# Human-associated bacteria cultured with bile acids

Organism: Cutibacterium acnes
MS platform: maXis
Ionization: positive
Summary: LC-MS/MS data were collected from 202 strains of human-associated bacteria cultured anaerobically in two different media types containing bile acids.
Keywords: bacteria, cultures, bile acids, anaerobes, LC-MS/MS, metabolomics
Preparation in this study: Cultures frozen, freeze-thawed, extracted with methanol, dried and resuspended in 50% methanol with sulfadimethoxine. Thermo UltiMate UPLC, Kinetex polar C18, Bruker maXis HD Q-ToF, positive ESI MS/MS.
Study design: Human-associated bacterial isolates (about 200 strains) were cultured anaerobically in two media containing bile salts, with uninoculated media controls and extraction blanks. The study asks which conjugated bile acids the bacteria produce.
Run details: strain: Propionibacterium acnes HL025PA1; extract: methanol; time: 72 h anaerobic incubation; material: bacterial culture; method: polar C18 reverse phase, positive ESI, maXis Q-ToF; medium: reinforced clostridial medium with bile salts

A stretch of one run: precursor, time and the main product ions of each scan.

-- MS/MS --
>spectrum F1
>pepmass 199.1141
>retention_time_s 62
                  m/z    Relative intensity
               83.062                     4
               84.082                     4
               86.097                    15
               93.046                     8
               95.060                     2
              110.072                   100
              111.074                     6
              128.953                     2
              153.103                     7
              156.077                     3
              166.063                     4
              178.135                     5
              181.109                     4

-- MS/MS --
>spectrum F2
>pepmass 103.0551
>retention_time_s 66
                  m/z    Relative intensity
               75.023                     2
               77.017                     2
               77.039                   100
               81.036                     4
               95.050                    23
               96.055                     2
              101.041                     4
              103.055                    10

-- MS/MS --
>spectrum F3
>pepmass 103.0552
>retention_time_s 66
                  m/z    Relative intensity
               75.024                     4
               76.033                     5
               77.040                   100
               78.043                    10
               79.055                     2
               81.034                     9
               95.050                    15
              103.055                    27

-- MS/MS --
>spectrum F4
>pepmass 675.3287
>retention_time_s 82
                  m/z    Relative intensity
               86.097                    10
              167.081                     7
              177.089                     4
              215.141                     5
              241.132                     8
              243.138                     8
              244.151                     4
              247.116                     5
              261.207                     4
              294.114                     4
              296.168                     5
              340.192                     7
              348.063                     5
              378.135                     4
              404.755                     6
              425.148                     5
              449.002                     7
              460.139                     4
              483.243                    10
              529.269                    11
              530.252                     5
              546.287                    11
              570.133                     4
              575.129                     5
              620.989                     5
              658.305                    14
              659.301                    15
              675.330                   100

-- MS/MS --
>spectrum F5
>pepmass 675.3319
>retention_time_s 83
                  m/z    Relative intensity
              101.073                     3
              197.094                     3
              235.105                     5
              241.132                    10
              306.187                     3
              343.174                     3
              374.108                     3
              387.158                     3
              398.137                     3
              457.036                     3
              486.256                     4
              489.094                     3
              495.551                     4
              498.543                     4
              511.232                     3
              513.117                     3
              516.103                     5
              519.458                     4
              529.257                     6
              545.295                     3
              546.291                     9
              547.301                     5
              619.261                     3
              642.346                     3
              655.304                     4
              658.302                    17
              659.317                    11
              675.329                   100

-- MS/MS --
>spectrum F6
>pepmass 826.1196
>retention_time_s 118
                  m/z    Relative intensity
              146.062                     3
              188.071                    30
              189.072                     5
              203.057                     3
              205.099                     9
              540.003                     2
              622.027                   100
              623.031                    13

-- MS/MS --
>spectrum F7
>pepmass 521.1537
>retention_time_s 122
                  m/z    Relative intensity
               84.044                    19
              102.055                    14
              146.028                   100
              147.074                    10
              148.061                    16
              187.107                     8
              188.068                    15
              195.080                     9
              201.089                     9
              205.097                    11
              213.089                    15
              217.066                    39
              227.085                     9
              230.138                    19
              231.096                    11
              241.083                    25
              244.130                    11
              245.064                    36
              247.060                     8
              259.085                    12
              261.151                    10
              263.167                     9
              263.193                     9
              277.099                    12
              309.135                     8
              393.203                     8
              408.692                    10
              435.233                    13

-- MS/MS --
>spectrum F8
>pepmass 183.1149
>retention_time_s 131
                  m/z    Relative intensity
               82.033                    13
               83.062                    11
               84.961                    18
               90.948                    16
               94.051                     9
               97.970                   100
               98.060                    11
              106.942                    10
              110.072                     9
              111.030                    11
              112.955                     9
              113.965                    63
              115.980                    20
              123.092                     9
              125.988                    10
              128.937                     9
              131.975                    13
              134.948                     9
              136.076                     9
              138.089                     8
              141.960                    12
              142.018                     9
              142.959                    10
              152.900                    13
              157.074                     9
              172.006                    12
              178.962                     9
              179.952                    12

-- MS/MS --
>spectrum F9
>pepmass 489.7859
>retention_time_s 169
                  m/z    Relative intensity
               86.098                    15
              115.088                     4
              120.083                     6
              137.081                     5
              167.085                     5
              173.131                    50
              174.131                     4
              195.113                     8
              201.108                     5
              201.124                     6
              213.127                     4
              215.115                     4
              226.119                    33
              227.119                     7
              229.155                   100
              230.163                    10
              243.114                     5
              245.128                    39
              271.109                     5
              323.170                     6
              326.209                    47
              327.215                     9
              340.161                    47
              341.165                    10
              408.221                     5
              425.253                    11
              427.200                     4
              453.242                    16

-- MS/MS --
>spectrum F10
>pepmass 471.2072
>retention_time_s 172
                  m/z    Relative intensity
               84.045                     4
              116.071                     5
              120.082                     8
              129.070                     3
              141.103                     3
              145.100                     3
              159.075                     2
              171.079                     7
              183.149                     4
              185.094                     4
              189.087                     2
              199.071                     2
              212.104                     5
              217.085                     8
              217.134                    20
              229.155                   100
              230.158                    11
              245.130                     6
              263.139                     2
              376.225                     5
              382.130                     2
              440.164                     3

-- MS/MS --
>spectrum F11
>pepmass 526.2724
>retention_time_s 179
                  m/z    Relative intensity
               86.098                     9
              116.072                     7
              127.087                    27
              136.079                     9
              155.083                    22
              171.150                    16
              180.106                     7
              183.153                     7
              213.124                     7
              217.136                    13
              229.158                   100
              230.161                    15
              245.128                    23
              246.131                     7
              286.179                    20
              313.156                    19
              315.169                    10
              341.150                    13
              343.168                    11
              361.179                    24
              371.162                    14
              377.185                     7
              389.163                     7
              399.200                    14
              400.208                    15
              407.186                    10
              425.212                    20
              425.710                    10

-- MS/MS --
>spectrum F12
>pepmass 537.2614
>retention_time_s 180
                  m/z    Relative intensity
               86.097                    79
              110.073                    35
              120.085                    33
              166.086                    44
              171.115                    34
              173.130                    49
              182.120                    48
              189.096                    30
              198.115                    76
              215.138                    58
              216.125                    34
              229.152                    32
              237.141                    33
              286.140                    29
              313.156                   100
              325.172                    45
              341.148                    45
              370.022                    29
              383.228                    31
              405.215                    29
              409.215                    50
              429.773                    45
              435.245                    29
              458.268                    31
              472.234                    45
              494.253                    44
              495.237                    61
              510.245                    87

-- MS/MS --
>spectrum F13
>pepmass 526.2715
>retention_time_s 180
                  m/z    Relative intensity
               86.098                    12
              120.082                    11
              127.086                    14
              136.075                    11
              155.084                    21
              183.149                     6
              217.134                    27
              229.156                   100
              230.157                    15
              245.129                    16
              284.134                     6
              286.178                    13
              302.148                     6
              313.158                    17
              341.153                    11
              343.167                    14
              344.169                     7
              361.179                    14
              371.161                    10
              376.681                     7
              383.230                    10
              389.173                     9
              390.174                     6
              399.204                    17
              400.202                     6
              425.205                     8
              425.713                     7
              508.237                     6

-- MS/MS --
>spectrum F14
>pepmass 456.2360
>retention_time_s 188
                  m/z    Relative intensity
               86.099                     4
               88.040                     3
              120.078                     5
              136.076                   100
              137.082                     7
              186.127                     3
              220.153                     3
              229.161                    11
              235.145                    41
              236.145                     3
              239.053                     4
              247.125                     4
              263.138                     4
              285.125                     4
              286.172                     5
              292.128                     8
              300.182                     3
              310.127                     3
              310.987                     3
              325.173                    13
              327.112                     3
              378.414                     3
              383.227                    10
              393.188                     5
              405.203                     3
              406.220                     4
              424.181                     4
              439.193                     6

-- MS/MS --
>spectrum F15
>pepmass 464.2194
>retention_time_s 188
                  m/z    Relative intensity
               86.096                     6
              128.959                     3
              129.106                     3
              136.075                     8
              214.127                     3
              283.111                     4
              291.112                     3
              313.152                     3
              314.827                     3
              317.141                     3
              333.157                     4
              334.087                     4
              336.154                     4
              342.129                     3
              358.144                    11
              359.147                     3
              370.882                     3
              373.190                     3
              386.229                     3
              388.211                     4
              407.679                   100
              408.177                    52
              408.678                    19
              414.684                     4
              441.217                     6
              442.217                     3
              453.213                     5
              464.217                    34

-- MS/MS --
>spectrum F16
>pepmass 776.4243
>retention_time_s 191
                  m/z    Relative intensity
               86.098                     7
              119.084                     5
              197.129                     8
              230.114                    21
              245.114                   100
              246.120                    17
              296.194                    12
              297.196                     6
              311.166                     6
              331.160                    16
              355.165                     5
              356.155                     5
              395.267                    15
              397.244                     8
              472.298                    12
              496.317                     7
              555.326                     6
              583.322                    39
              584.337                    11
              626.349                     9
              627.351                     7
              682.394                     6
              683.397                     5
              697.432                     7
              707.409                    23
              708.410                    11
              725.418                    39
              726.421                    12

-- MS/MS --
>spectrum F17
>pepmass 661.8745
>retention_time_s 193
                  m/z    Relative intensity
               84.083                    11
               86.099                    19
              116.071                    12
              173.131                    13
              188.137                    10
              213.123                    13
              230.113                    13
              244.127                    22
              244.173                    11
              245.115                   100
              246.122                    18
              247.119                    13
              297.183                    11
              298.180                    17
              300.183                    11
              311.171                    12
              330.209                    11
              397.246                    30
              398.233                    10
              415.202                    11
              439.306                    10
              468.322                    15
              496.320                    11
              497.323                    16
              532.333                    11
              583.315                    25
              595.344                    13
              659.791                    11

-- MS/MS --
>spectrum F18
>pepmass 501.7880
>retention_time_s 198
                  m/z    Relative intensity
               86.099                    53
              114.070                    10
              136.077                    41
              141.100                     9
              155.081                    15
              185.167                    21
              186.168                    13
              197.032                    12
              213.159                    10
              217.135                    24
              229.154                   100
              230.163                     9
              233.136                    13
              245.129                    12
              262.130                    11
              286.179                    46
              287.182                    10
              288.184                     9
              335.127                    11
              338.181                    14
              347.836                     9
              363.779                    11
              383.229                    33
              386.938                    11
              399.204                    11
              407.261                    12
              408.855                     9
              409.204                    10

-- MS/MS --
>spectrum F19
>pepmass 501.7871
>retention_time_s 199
                  m/z    Relative intensity
               86.097                    23
              120.085                     5
              127.089                     9
              136.076                    19
              137.080                     8
              155.081                    12
              185.166                    36
              186.167                    11
              213.160                     9
              214.162                     8
              217.136                    19
              229.157                   100
              230.159                    11
              231.161                     4
              233.131                     8
              235.144                     5
              245.130                    25
              261.123                    18
              286.174                     8
              287.177                     9
              358.215                     5
              360.203                     4
              367.239                    11
              371.210                     5
              383.231                    32
              384.232                     9
              399.196                     9
              495.539                     4

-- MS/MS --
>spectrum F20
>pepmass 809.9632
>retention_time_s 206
                  m/z    Relative intensity
               84.046                     3
               86.097                     4
              120.081                     3
              189.093                     3
              263.138                    16
              264.145                     8
              308.200                     4
              314.143                     3
              315.226                     3
              327.137                     3
              344.183                     4
              355.052                     5
              360.193                   100
              361.194                    15
              362.203                     4
              363.208                     4
              367.272                     2
              409.245                     4
              541.306                     3
              558.229                     3
              571.323                     3
              580.846                     2
              636.380                     3
              638.344                     6
              643.659                     2
              665.948                     3
              723.444                     3
              764.436                     6

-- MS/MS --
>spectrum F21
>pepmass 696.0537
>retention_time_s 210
                  m/z    Relative intensity
               84.080                    19
               86.098                    44
              143.121                    18
              167.116                    12
              195.110                    16
              200.140                    28
              217.139                    38
              226.088                    16
              245.113                   100
              249.130                    18
              261.156                    14
              263.138                    22
              308.196                    21
              314.209                    13
              340.162                    15
              342.183                    25
              406.154                    15
              455.288                    14
              465.265                    13
              517.758                    15
              531.301                    13
              541.287                    13
              560.042                    19
              579.979                    14
              583.322                    41
              584.326                    34
              591.742                    13
              628.001                    16

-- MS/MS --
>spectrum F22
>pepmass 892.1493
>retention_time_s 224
                  m/z    Relative intensity
              147.079                    12
              169.096                    16
              173.130                    16
              199.110                    14
              205.120                    14
              209.097                    18
              243.110                    16
              245.113                   100
              298.164                    20
              321.204                    14
              326.212                    14
              339.660                    13
              340.161                    17
              344.181                    14
              363.175                    18
              395.243                    15
              453.244                    24
              508.256                    13
              537.297                    20
              546.308                    12
              563.288                    14
              583.320                    25
              687.352                    12
              702.688                    15
              711.326                    17
              827.423                    13
              855.673                    13
              874.395                    14

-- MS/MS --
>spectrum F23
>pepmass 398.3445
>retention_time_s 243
                  m/z    Relative intensity
               98.098                     9
              113.966                     6
              134.970                    15
              135.003                     5
              159.123                     9
              178.943                     5
              186.920                     6
              188.921                     5
              198.069                     6
              203.010                     5
              210.023                     5
              224.974                     6
              235.891                     8
              245.912                     6
              258.891                     6
              263.943                     8
              266.881                     5
              310.908                     5
              311.909                     5
              312.911                     5
              320.873                     5
              335.930                     7
              346.908                     6
              350.248                     7
              372.131                     6
              393.979                     8
              396.338                     7
              398.343                   100

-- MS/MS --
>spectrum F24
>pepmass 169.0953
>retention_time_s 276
                  m/z    Relative intensity
               81.060                     7
               84.961                   100
               85.040                     7
               85.965                    12
               88.953                     8
              102.969                     6
              104.059                     7
              120.064                     7
              122.085                    10
              123.099                     8
              139.122                     9
              142.067                     8
              162.975                     4

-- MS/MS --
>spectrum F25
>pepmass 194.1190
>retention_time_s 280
                  m/z    Relative intensity
               79.057                     4
               89.040                     5
              107.050                    49
              111.041                     5
              116.996                     3
              125.939                     3
              135.044                   100
              137.043                     7
              149.108                     5
              165.088                     5
              194.115                     8

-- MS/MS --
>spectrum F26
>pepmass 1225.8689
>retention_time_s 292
                  m/z    Relative intensity
              355.264                    44
              356.267                    10
              373.274                   100
              374.278                    25
              375.281                     3
              391.285                    10
              392.288                     2
              781.560                     3
              799.571                    11
              800.575                     5
              817.582                    40
              818.586                    21
              819.588                     6

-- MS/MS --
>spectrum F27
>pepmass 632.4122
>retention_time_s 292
                  m/z    Relative intensity
              245.155                     3
              337.252                     4
              338.253                     3
              355.264                   100
              356.267                    26
              357.271                     4
              373.274                    27
              374.277                     6
              410.262                     2
              410.761                     2
              419.265                     3
              428.270                     3
              429.230                     3
              431.276                    17
              432.285                     3
              437.771                     2
              447.241                    12
              448.244                     5
              465.253                    23
              466.259                     7
              483.266                     5

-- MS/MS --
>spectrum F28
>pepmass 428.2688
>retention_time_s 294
                  m/z    Relative intensity
              147.119                     3
              159.116                     3
              199.150                     2
              209.131                     2
              213.165                     2
              227.147                     3
              245.154                     4
              247.167                     3
              259.171                     2
              337.254                     4
              355.264                   100
              356.268                    25
              357.268                     4
              373.275                     4
              393.211                     3
              411.220                     3

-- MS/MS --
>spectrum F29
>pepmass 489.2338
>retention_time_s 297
                  m/z    Relative intensity
               80.949                    43
               93.068                     8
              131.090                     8
              159.119                     9
              206.112                     9
              274.919                     9
              289.010                     9
              328.174                     9
              355.262                    19
              372.682                     9
              393.215                    11
              407.162                     8
              411.190                     8
              411.225                    17
              429.238                    18
              430.243                    22
              431.275                    47
              432.275                    26
              433.241                    27
              440.226                     8
              447.249                    68
              448.246                     8
              453.264                    44
              456.727                     9
              465.251                   100
              466.263                    14
              471.273                    11
              483.261                    11

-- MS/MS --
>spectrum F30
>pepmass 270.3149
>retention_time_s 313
                  m/z    Relative intensity
               84.958                     7
               88.957                     9
               93.072                     7
               97.993                    10
              103.017                     9
              144.045                     6
              150.893                     8
              154.903                     6
              158.929                     7
              160.928                    14
              165.892                     9
              168.122                     6
              171.089                     6
              172.924                     9
              176.896                     6
              182.194                    10
              185.074                     7
              186.222                    51
              191.972                     7
              192.913                     7
              193.008                     6
              197.132                     7
              214.910                     9
              229.003                     6
              229.045                     6
              231.868                     9
              238.095                     8
              270.315                   100

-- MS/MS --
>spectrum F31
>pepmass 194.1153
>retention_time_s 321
                  m/z    Relative intensity
               84.962                     9
               95.085                     6
              107.051                    44
              114.949                     5
              118.946                    11
              131.041                     4
              135.045                   100
              135.095                     8
              136.046                     4
              137.089                     5
              141.975                     5

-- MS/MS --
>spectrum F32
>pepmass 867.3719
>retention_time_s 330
                  m/z    Relative intensity
              226.954                     4
              245.133                     3
              272.825                     3
              289.023                     3
              292.067                     3
              408.788                     2
              424.737                     4
              428.797                     3
              437.197                     5
              453.100                     3
              453.170                   100
              454.040                     3
              454.173                    30
              455.172                    13
              456.516                     3
              457.175                     4
              458.239                     3
              493.000                     2
              550.801                     2
              569.066                     3
              619.987                     3
              634.872                     3
              645.015                     3
              656.931                     4
              658.160                     3
              733.646                     3
              738.935                     3
              802.620                     3

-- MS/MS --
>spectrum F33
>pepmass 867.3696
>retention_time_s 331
                  m/z    Relative intensity
               90.979                     3
              120.083                     3
              141.067                     2
              158.964                     3
              200.958                     2
              211.029                     2
              272.158                     2
              327.905                     2
              331.164                     2
              356.917                     3
              437.190                     4
              453.166                   100
              454.174                    32
              455.168                    13
              456.167                     4
              467.266                     3
              478.910                     3
              644.013                     5
              695.047                     3
              724.089                     2
              818.969                     2

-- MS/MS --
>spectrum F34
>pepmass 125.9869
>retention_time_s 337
                  m/z    Relative intensity
               79.000                     5
               80.051                     9
               83.062                     4
               84.047                    14
               84.062                     8
               84.960                   100
               94.973                     6
               95.990                     3
               97.081                     4
              120.977                     4
              124.086                    16

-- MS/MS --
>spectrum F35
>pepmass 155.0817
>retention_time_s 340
                  m/z    Relative intensity
               98.080                     5
              116.971                     6
              127.078                    13
              153.062                     8
              153.139                   100
              155.083                    22

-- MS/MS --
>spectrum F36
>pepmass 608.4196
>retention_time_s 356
                  m/z    Relative intensity
              161.136                     2
              167.109                     2
              215.176                     3
              221.159                     2
              229.197                     2
              243.211                     4
              247.173                     2
              275.204                     4
              339.268                     4
              357.280                   100
              358.283                    25
              359.285                     4
              403.272                     4
              403.776                     3
              412.274                     2
              413.235                     2
              421.781                     2
              431.246                    12
              432.250                     6
              449.258                    25
              450.259                     6
              467.272                     7
              468.272                     3
              590.403                     2
              608.420                     3

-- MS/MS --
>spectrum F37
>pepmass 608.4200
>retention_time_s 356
                  m/z    Relative intensity
              247.168                     2
              261.186                     2
              275.200                     3
              339.267                     4
              357.280                   100
              358.282                    25
              359.281                     2
              394.265                     3
              403.270                     3
              403.769                     4
              412.274                     2
              412.777                     4
              421.275                     3
              431.244                    13
              432.254                     4
              449.256                    22
              450.261                     6
              467.268                    13
              468.274                     3
              608.425                     3

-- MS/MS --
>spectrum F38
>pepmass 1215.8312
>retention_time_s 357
                  m/z    Relative intensity
              431.255                     5
              437.265                    11
              823.540                   100
              824.544                    53
              825.545                    16
              826.546                     3
              829.556                    18
              830.566                     3

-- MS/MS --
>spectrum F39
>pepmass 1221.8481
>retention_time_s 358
                  m/z    Relative intensity
              437.264                    52
              438.272                     9
              439.272                     2
              455.280                     2
              823.541                     5
              824.539                    14
              825.541                    18
              826.545                     6
              827.537                     5
              829.555                   100
              830.559                    48
              831.560                    13
              832.572                     3

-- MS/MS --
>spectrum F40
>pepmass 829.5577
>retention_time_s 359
                  m/z    Relative intensity
              196.076                     2
              288.937                     3
              357.278                     5
              414.673                     2
              415.295                     7
              433.273                     2
              435.192                     4
              437.195                    34
              437.265                   100
              438.195                     6
              438.269                    19
              439.270                     4
              450.264                     3
              455.274                     3
              563.229                     3
              611.131                     3
              617.361                     3
              626.385                     4
              635.888                     2
              757.522                     4
              758.504                     3
              793.546                     2
              809.548                     2
              825.536                     3
              827.550                     2
              829.555                    31

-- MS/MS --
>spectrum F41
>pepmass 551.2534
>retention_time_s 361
                  m/z    Relative intensity
              140.070                     6
              150.942                     9
              158.968                     8
              162.135                     8
              166.943                     7
              181.126                     7
              193.945                    10
              198.083                     7
              212.084                     7
              256.223                     7
              264.935                     9
              278.212                     7
              309.177                     8
              311.147                     7
              415.290                     6
              416.274                     9
              418.296                     6
              431.239                    10
              432.253                     7
              436.215                     9
              437.267                   100
              438.269                    42
              439.261                    11
              455.265                     6
              489.210                    11
              505.253                    16
              506.256                    11
              535.254                     7

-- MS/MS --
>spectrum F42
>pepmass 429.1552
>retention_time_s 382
                  m/z    Relative intensity
               87.044                     7
               90.976                    33
              108.991                    13
              137.097                    12
              146.122                    12
              158.965                     8
              182.895                     5
              185.154                    11
              226.955                     9
              311.197                     7
              311.298                   100
              311.356                    10
              312.296                    13
              313.298                     8
              409.327                     7
              426.351                     6
              427.217                    10

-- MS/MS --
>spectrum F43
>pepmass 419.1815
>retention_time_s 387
                  m/z    Relative intensity
               80.946                     9
              146.987                    12
              155.015                    10
              215.178                     7
              241.083                     9
              321.144                     6
              417.158                     7
              419.185                   100

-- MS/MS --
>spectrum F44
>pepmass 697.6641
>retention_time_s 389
                  m/z    Relative intensity
              103.016                     6
              121.029                     9
              140.074                     9
              195.091                    10
              200.954                     4
              226.952                    11
              238.935                     5
              290.153                     6
              294.865                     8
              308.910                    10
              331.156                     7
              359.028                     8
              360.325                   100
              361.009                     6
              361.330                    27
              362.338                     8
              363.850                     5
              364.798                     5
              390.877                     5
              395.211                     6
              451.925                     8
              520.893                     5
              577.486                     5
              582.411                     8
              634.022                     5
              639.524                     9
              650.864                     4
              659.005                     6

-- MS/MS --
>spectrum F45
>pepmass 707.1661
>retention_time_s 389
                  m/z    Relative intensity
              109.105                     6
              125.025                    10
              131.043                     6
              153.072                     8
              174.953                     6
              180.086                     5
              200.956                    15
              202.905                     5
              216.974                     4
              226.949                     7
              252.965                     6
              270.979                     5
              293.172                     7
              312.151                     6
              323.175                     5
              342.207                     6
              366.140                     5
              366.941                     5
              437.267                     5
              492.169                     9
              502.988                     6
              526.845                     6
              632.117                     6
              664.985                     6
              693.202                     8
              694.104                     5
              704.080                     8
              707.167                   100

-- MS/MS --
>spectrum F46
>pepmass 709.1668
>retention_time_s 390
                  m/z    Relative intensity
              128.954                     7
              130.958                     5
              178.993                     7
              200.952                    16
              238.930                     7
              300.967                     6
              311.017                     5
              312.142                     8
              326.836                     5
              335.177                    12
              342.874                     7
              345.235                     5
              346.796                     6
              368.907                     6
              369.169                    12
              370.893                     6
              372.896                     9
              374.230                     9
              405.192                     6
              422.788                     7
              506.253                     6
              616.218                     8
              628.771                     6
              644.031                     9
              664.427                     8
              690.515                     9
              707.168                   100
              709.161                    25

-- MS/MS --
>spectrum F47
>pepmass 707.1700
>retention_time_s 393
                  m/z    Relative intensity
               97.068                     4
              158.964                     4
              211.092                     6
              216.972                     6
              226.954                    10
              242.938                     4
              254.894                     8
              273.264                     4
              296.156                     5
              300.892                     7
              300.917                     7
              343.100                     4
              367.299                     6
              369.197                     6
              373.181                     4
              378.911                     4
              385.810                     6
              437.194                     6
              446.896                     5
              451.219                     8
              488.883                     5
              505.254                     4
              516.295                     6
              516.816                     4
              525.196                     6
              575.232                     5
              662.959                     4
              707.175                   100

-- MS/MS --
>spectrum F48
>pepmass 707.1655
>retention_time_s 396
                  m/z    Relative intensity
               83.062                     5
               90.979                     9
              174.954                     7
              200.953                     7
              208.083                     6
              226.956                     5
              232.912                     5
              244.980                     4
              247.203                     5
              264.929                     6
              284.047                     4
              300.060                     4
              300.901                     7
              301.177                     4
              322.913                     5
              355.152                     4
              363.874                     6
              366.827                     5
              367.181                     4
              369.111                     4
              373.105                     3
              408.314                     3
              415.791                     4
              448.923                     5
              505.854                     4
              671.085                     4
              704.836                     4
              707.170                   100

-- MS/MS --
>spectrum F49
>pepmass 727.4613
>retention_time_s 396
                  m/z    Relative intensity
              117.091                     9
              123.111                     8
              181.101                     8
              235.136                    13
              262.917                     9
              294.959                     7
              301.208                     9
              305.055                    11
              320.859                    28
              321.859                     6
              337.276                     7
              378.818                     7
              388.854                    17
              391.136                     8
              408.736                     7
              456.826                     7
              457.837                     8
              479.215                     8
              506.667                    10
              577.371                    10
              641.361                     7
              644.366                     7
              646.957                     7
              685.435                     9
              694.260                     7
              724.156                     8
              725.172                     7
              727.460                   100

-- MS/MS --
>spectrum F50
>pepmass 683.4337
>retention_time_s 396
                  m/z    Relative intensity
               90.976                     6
              174.954                     9
              208.946                     7
              216.919                     8
              225.139                     6
              226.953                    11
              232.911                     7
              236.202                    11
              274.275                     6
              278.918                     6
              286.004                     6
              301.185                    12
              341.837                     6
              355.064                     9
              356.067                     5
              359.023                     6
              362.766                     6
              362.921                     8
              414.780                     6
              419.219                     5
              477.446                     7
              482.779                     6
              485.240                     5
              501.172                     6
              569.413                     7
              584.197                     5
              663.360                     9
              683.434                   100

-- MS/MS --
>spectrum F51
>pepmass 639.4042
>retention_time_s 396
                  m/z    Relative intensity
               84.064                     6
               85.045                     3
              149.138                     5
              154.126                     5
              158.966                    11
              180.918                     5
              184.901                     7
              242.942                     7
              268.943                     4
              301.047                     7
              301.143                     7
              305.255                    10
              323.110                     5
              326.980                     4
              337.854                     5
              367.367                     4
              377.248                     5
              378.224                     5
              408.814                     5
              421.197                     6
              505.101                     5
              553.307                     3
              569.111                     6
              590.242                     4
              636.289                     4
              637.114                    10
              637.375                     6
              639.409                   100
